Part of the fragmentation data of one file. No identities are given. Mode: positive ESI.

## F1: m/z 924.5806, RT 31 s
261.1339:100

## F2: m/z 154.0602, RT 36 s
94.0371:100

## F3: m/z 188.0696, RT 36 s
118.0630:100 89.0393:67

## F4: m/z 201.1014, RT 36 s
91.0553:100

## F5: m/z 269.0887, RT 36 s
132.0817:100 115.0537:50

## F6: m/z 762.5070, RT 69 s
762.5067:100 663.4460:60 495.2680:23

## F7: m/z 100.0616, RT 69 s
42.0341:100 55.0550:8

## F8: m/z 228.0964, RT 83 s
94.0391:100 111.7140:45 67.0305:14 105.0339:14

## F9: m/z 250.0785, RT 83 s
134.0317:100 112.0548:67

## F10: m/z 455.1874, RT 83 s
94.0405:100

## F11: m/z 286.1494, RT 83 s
94.0402:100 46.0658:38 111.7133:38

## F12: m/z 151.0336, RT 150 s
68.9810:100 66.0180:35 45.0331:24 82.0136:19 86.9933:19 110.0070:19
